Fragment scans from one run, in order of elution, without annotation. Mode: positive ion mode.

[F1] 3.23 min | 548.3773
strong (>30%): 337.114
medium (5-30%): 133.088 177.117 233.083 338.116 548.378
weak (<5%): 89.061 181.052 503.321 546.214

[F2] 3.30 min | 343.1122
strong (>30%): 181.055
medium (5-30%): 105.036 140.050 153.057 163.079 182.058
weak (<5%): 171.070

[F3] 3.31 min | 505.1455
strong (>30%): 505.146
medium (5-30%): 162.035 181.053 261.117
weak (<5%): 182.056 293.149 319.113 365.099

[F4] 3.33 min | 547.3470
strong (>30%): 133.089 337.114
medium (5-30%): 89.062 177.117 233.086 267.165 338.117
weak (<5%): 307.161 319.113

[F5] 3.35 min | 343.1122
strong (>30%): 105.036 181.055
medium (5-30%): 140.050 153.060 163.080 171.068 182.059

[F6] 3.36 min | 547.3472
strong (>30%): 337.115
medium (5-30%): 89.061 133.089 177.119 233.084 267.164 338.118
weak (<5%): 181.055 339.119

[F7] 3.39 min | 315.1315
strong (>30%): 105.036 149.064
medium (5-30%): 150.067 151.043 251.086
weak (<5%): 207.059 293.151

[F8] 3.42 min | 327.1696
strong (>30%): 137.064
medium (5-30%): 103.055 122.035 131.052 133.067 138.067 145.071 151.080 163.081 181.056 247.094 301.143 325.211
weak (<5%): 135.084 149.063 203.065 283.123

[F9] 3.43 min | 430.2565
strong (>30%): 159.070 216.129
medium (5-30%): 102.093 115.041 123.119 217.131 242.145 430.258
weak (<5%): 176.097

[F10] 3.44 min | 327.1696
strong (>30%): 137.062 163.080 325.215
medium (5-30%): 103.056 105.070 131.052 133.069 135.084 145.070 149.067 151.078 157.066 175.077 181.056 185.057 189.096 203.065 207.155 247.093 283.128 301.143 307.159 307.214 325.172
weak (<5%): 122.039 164.090 183.074 203.111

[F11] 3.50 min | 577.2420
strong (>30%): 577.243
medium (5-30%): 267.166 337.116 365.147
weak (<5%): 151.044 163.081 167.075 193.092 233.040 233.083 243.092 245.077 261.116 262.121 263.088 263.136 264.089 265.150 266.154 295.170 305.145 307.161 319.100 338.114 366.151 367.183 371.088 401.169 445.164 445.202 479.177 541.191 542.195 562.227 575.223

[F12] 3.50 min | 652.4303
strong (>30%): 337.115
medium (5-30%): 89.061 133.089 177.118 338.119

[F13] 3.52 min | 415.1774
strong (>30%): 245.077 263.089
medium (5-30%): 209.057 227.066 246.081 264.091 281.100 415.176

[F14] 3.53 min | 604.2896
strong (>30%): 263.089 415.177
medium (5-30%): 227.066 245.077 264.092 416.180 433.187
weak (<5%): 281.100 417.181

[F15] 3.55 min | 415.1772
strong (>30%): 227.067 245.078 263.089
medium (5-30%): 246.080 264.091 281.099 415.178
weak (<5%): 189.048

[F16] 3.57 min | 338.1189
strong (>30%): 89.062 338.119
medium (5-30%): 133.089 245.074 318.216 319.215 336.201

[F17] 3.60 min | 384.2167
strong (>30%): 384.216
medium (5-30%): 89.062 133.090 144.079 177.115 181.056 189.053 208.056 211.101 233.077 251.088 263.088 381.207 381.708 382.211 382.245
weak (<5%): 140.071 245.077 252.093 267.133 277.106 361.196

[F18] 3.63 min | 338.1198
strong (>30%): 267.166 321.226 338.116

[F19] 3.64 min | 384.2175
strong (>30%): 384.216
medium (5-30%): 89.061 124.085 149.060 177.117 181.049 381.208 381.703 382.213

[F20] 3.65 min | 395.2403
strong (>30%): 89.061 133.090 177.119
medium (5-30%): 73.031 80.053 102.070 124.090 131.074 144.082 160.119 204.051 215.032 221.139 305.168 375.186 391.204 393.197

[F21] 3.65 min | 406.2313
strong (>30%): 406.231
medium (5-30%): 89.062 133.090 403.222 403.725 404.225
weak (<5%): 161.074 166.094 177.114 181.054 183.080 207.062 218.107 225.071 233.078 240.119 249.118 251.092 257.053 262.134 271.141 277.102 321.133 365.162 381.212 381.710 391.179

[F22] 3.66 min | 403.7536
strong (>30%): 89.062 105.037 133.090 161.072 174.077 177.118 189.052 196.093 207.062 218.108 233.081 240.118 251.088 277.105 381.209
medium (5-30%): 73.033 102.071 144.081 149.063 181.055 193.072 240.064 245.082 262.133 321.134 365.158 381.705 402.224

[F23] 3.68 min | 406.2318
strong (>30%): 406.233
medium (5-30%): 89.061 133.090 149.064 151.044 207.063 233.083 251.090 277.113 381.211 381.718 403.220 403.724 404.229
weak (<5%): 161.070 199.105 208.074 218.106 225.067 282.093

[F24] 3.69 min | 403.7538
strong (>30%): 89.062 105.037 133.092 163.034 163.084 177.120 196.092 197.019 207.060 215.034 218.110 227.111 233.083 251.093 267.065 277.107 285.073 371.091 381.214 389.101
medium (5-30%): 149.064 225.072 230.083 282.093 296.097 303.125

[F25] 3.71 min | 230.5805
strong (>30%): 105.037 149.065 179.009 197.019 215.030
medium (5-30%): 95.051 106.041 150.067 160.997 163.033 198.022 216.036
weak (<5%): 181.043

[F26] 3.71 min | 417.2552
strong (>30%): 89.062 149.065
medium (5-30%): 105.036 111.075 124.084 131.077 133.091 144.082 177.118 211.103 233.086 247.092

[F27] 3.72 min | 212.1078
strong (>30%): 105.037 149.065
medium (5-30%): 95.052 106.040 150.068
weak (<5%): 77.040

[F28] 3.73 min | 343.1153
strong (>30%): 105.036 181.056
medium (5-30%): 140.052 153.059 163.080 171.070 182.060
weak (<5%): 164.084

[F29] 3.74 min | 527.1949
strong (>30%): 181.056
medium (5-30%): 153.060 182.059 185.087 325.104
weak (<5%): 199.068

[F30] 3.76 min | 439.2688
strong (>30%): 233.087
medium (5-30%): 89.063 133.090 177.118 234.093
weak (<5%): 437.265

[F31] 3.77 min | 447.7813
strong (>30%): 89.062 133.090 144.081 177.119 233.085 234.089 235.095
medium (5-30%): 102.070 121.031 124.086 149.065 151.039 174.085 181.057 196.092 207.064 218.108 221.144 240.121 247.092 251.090 262.132 277.107 287.063 321.137 365.156 409.189 419.243 425.240 425.745

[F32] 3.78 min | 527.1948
strong (>30%): 181.056
medium (5-30%): 153.060 182.059 185.087 199.067 325.103
weak (<5%): 155.075

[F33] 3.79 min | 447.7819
strong (>30%): 133.092 177.115 233.085 234.090 235.091
medium (5-30%): 89.063 144.080 151.041 166.093 181.056 218.108 240.120 245.113 251.088 262.138 277.109 425.238 445.252

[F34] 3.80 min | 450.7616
strong (>30%): 89.062 133.090 450.763
medium (5-30%): 73.030 80.055 102.070 105.037 124.085 134.093 146.103 177.118 181.056 233.078 301.111 433.242 447.753 448.257 449.232

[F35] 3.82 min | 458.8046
strong (>30%): 89.062 133.090 177.118
medium (5-30%): 87.046 102.070 111.076 124.086 134.093 144.083 146.101 149.061 175.103 177.096 181.054 221.147 233.086 247.096 249.153 251.173 263.090 331.186 347.179 456.227 457.229
weak (<5%): 105.035 204.052 251.134 285.073

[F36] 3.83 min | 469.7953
strong (>30%): 89.063 133.091 144.081 177.117 261.120 447.252 467.278
medium (5-30%): 87.045 102.073 124.085 131.089 134.096 155.106 166.096 175.104 178.123 188.112 218.107 221.149 233.089 240.120 251.093 262.131 271.141 277.109 321.127 447.759 449.263 467.234 468.247 468.287

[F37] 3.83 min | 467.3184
strong (>30%): 89.062 133.089 144.085 177.119 261.116 447.252 465.258
medium (5-30%): 80.056 155.107 161.069 166.098 181.046 188.109 196.094 207.062 218.108 221.146 233.080 240.124 262.137 277.109 283.035 284.142

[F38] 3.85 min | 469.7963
strong (>30%): 89.062 133.090 177.119 467.284
medium (5-30%): 73.026 80.055 102.071 121.066 124.085 131.073 131.095 134.096 144.083 166.095 197.019 221.146 249.128 251.084 261.119 267.066 277.107 285.074 301.109 365.167 425.241 447.246 447.761 449.272 467.246 468.287

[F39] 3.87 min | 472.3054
strong (>30%): 89.063 102.070 124.085 133.091 177.118 469.264 469.769
medium (5-30%): 73.031 80.056 131.074 131.092 134.098 144.080 149.067 218.106 221.146 233.088 261.119 262.125 267.064 301.107 470.265

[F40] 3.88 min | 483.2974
strong (>30%): 89.062 133.090 177.118
medium (5-30%): 73.031 80.058 87.047 90.066 102.071 124.084 131.073 134.094 144.082 149.071 151.045 153.100 155.105 166.096 175.107 221.149 267.125 271.114 277.117 375.210 419.244 463.274 481.226 481.292

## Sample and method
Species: Homo sapiens
MS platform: maXis
Preparation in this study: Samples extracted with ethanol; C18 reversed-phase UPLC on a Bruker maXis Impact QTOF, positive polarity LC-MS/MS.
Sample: material: skin swab; clinical group: healthy late preterm infant; method: C18 RP-UPLC maXis Impact positive mode
